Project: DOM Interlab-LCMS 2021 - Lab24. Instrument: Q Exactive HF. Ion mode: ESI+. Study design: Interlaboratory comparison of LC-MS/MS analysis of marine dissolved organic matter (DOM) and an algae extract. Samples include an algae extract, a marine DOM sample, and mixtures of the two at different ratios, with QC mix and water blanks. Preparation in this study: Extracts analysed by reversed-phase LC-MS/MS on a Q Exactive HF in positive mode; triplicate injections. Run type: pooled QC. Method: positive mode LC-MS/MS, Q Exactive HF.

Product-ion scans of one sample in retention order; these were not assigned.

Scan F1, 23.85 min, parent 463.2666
mass	Abundance
50.908	5
50.999	5
66.016	5
74.098	5
81.941	6
185.115	100
223.064	20
225.043	10
271.837	6
299.062	25
301.142	8
326.007	7
413.866	7
429.441	6

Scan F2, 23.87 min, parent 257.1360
mass	Abundance
69.012	2
75.958	2
77.884	2
116.881	2
137.937	2
154.977	2
156.012	3
214.033	2
216.891	8
257.136	100

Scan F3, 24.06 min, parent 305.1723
mass	Abundance
56.948	3
111.117	4
236.756	3
305.173	100

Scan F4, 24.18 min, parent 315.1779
mass	Abundance
83.889	3
103.109	3
106.113	3
114.036	3
123.941	3
144.834	4
216.102	3
216.200	12
216.212	5
304.171	9
315.178	100

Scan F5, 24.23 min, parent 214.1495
mass	Abundance
71.974	4
89.065	5
214.150	100

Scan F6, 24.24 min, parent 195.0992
mass	Abundance
64.957	15
68.100	17
84.043	15
89.060	45
133.086	19
138.066	35
163.040	22
195.099	100

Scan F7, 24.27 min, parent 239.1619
mass	Abundance
60.954	16
78.904	15
219.226	48
239.163	100

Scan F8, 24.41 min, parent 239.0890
mass	Abundance
51.895	3
53.072	3
213.088	3
225.864	3
232.825	3
239.089	100

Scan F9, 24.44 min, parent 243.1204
mass	Abundance
71.929	4
90.907	4
126.102	4
150.014	4
215.082	30
243.121	100

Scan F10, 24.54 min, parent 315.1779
mass	Abundance
71.056	3
81.079	3
186.181	3
199.849	3
235.199	4
244.005	4
299.685	3
304.167	5
315.178	100

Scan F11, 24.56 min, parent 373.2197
mass	Abundance
169.059	6
172.163	5
179.160	6
197.852	7
198.835	6
246.936	6
247.898	6
275.764	5
304.174	6
373.220	100

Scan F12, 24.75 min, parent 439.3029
mass	Abundance
56.067	4
62.024	3
91.111	4
96.987	4
159.169	5
170.021	4
218.188	11
340.775	5
379.280	11
386.109	4
399.383	4
411.013	4
439.303	100

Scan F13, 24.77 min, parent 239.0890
mass	Abundance
162.945	5
163.006	5
239.090	100

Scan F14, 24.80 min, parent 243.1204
mass	Abundance
58.999	3
69.930	3
72.908	4
98.113	3
121.837	4
177.796	4
225.902	4
243.121	100

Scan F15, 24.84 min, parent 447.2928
mass	Abundance
77.961	5
86.045	5
91.057	10
112.964	5
141.996	5
147.824	5
149.023	6
158.070	5
184.183	4
215.091	33
304.171	19
416.982	5
447.293	100

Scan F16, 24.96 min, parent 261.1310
mass	Abundance
71.877	5
110.146	6
122.936	5
261.131	100

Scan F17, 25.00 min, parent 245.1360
mass	Abundance
91.953	5
115.039	9
211.777	4
219.139	9
245.136	100

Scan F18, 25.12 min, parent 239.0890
mass	Abundance
50.942	3
94.049	3
170.009	3
239.090	100

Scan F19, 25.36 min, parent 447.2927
mass	Abundance
60.908	5
84.956	6
110.102	7
115.975	7
149.023	16
170.003	6
219.141	13
219.153	8
292.011	6
293.123	5
447.293	100

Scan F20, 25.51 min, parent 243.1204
mass	Abundance
57.088	3
70.036	3
190.015	4
217.129	13
243.121	100

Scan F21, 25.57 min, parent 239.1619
mass	Abundance
83.914	25
210.758	28
217.821	100
239.162	97

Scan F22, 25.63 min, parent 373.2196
mass	Abundance
60.932	4
71.913	4
213.863	4
217.183	9
217.194	11
289.734	4
304.164	9
373.220	100

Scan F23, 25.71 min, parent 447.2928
mass	Abundance
62.061	5
62.892	4
67.971	5
67.983	5
113.079	5
149.023	10
155.008	6
160.900	5
205.755	5
294.317	6
304.174	11
342.323	7
373.968	6
415.193	6
447.293	100

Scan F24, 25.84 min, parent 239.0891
mass	Abundance
52.007	4
53.974	4
81.966	5
121.145	5
188.244	5
219.176	11
239.090	100

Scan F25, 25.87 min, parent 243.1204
mass	Abundance
62.028	4
68.081	4
86.038	4
116.858	5
216.128	20
243.121	100

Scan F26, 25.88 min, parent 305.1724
mass	Abundance
78.049	5
204.012	6
305.173	100

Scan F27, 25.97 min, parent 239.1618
mass	Abundance
109.982	20
151.052	23
168.147	19
239.162	100

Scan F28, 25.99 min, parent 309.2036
mass	Abundance
59.049	21
61.943	7
62.045	6
95.944	6
117.091	8
131.154	7
137.060	14
138.063	17
165.937	6
185.932	7
216.207	22
304.173	17
309.204	100

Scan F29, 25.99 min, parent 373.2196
mass	Abundance
117.055	6
147.969	5
168.220	5
175.088	5
304.162	9
304.179	8
355.285	6
373.220	100

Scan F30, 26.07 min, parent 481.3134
mass	Abundance
72.093	6
76.924	6
106.057	7
197.003	7
205.263	7
214.924	36
216.998	6
304.177	19
421.292	19
481.314	100
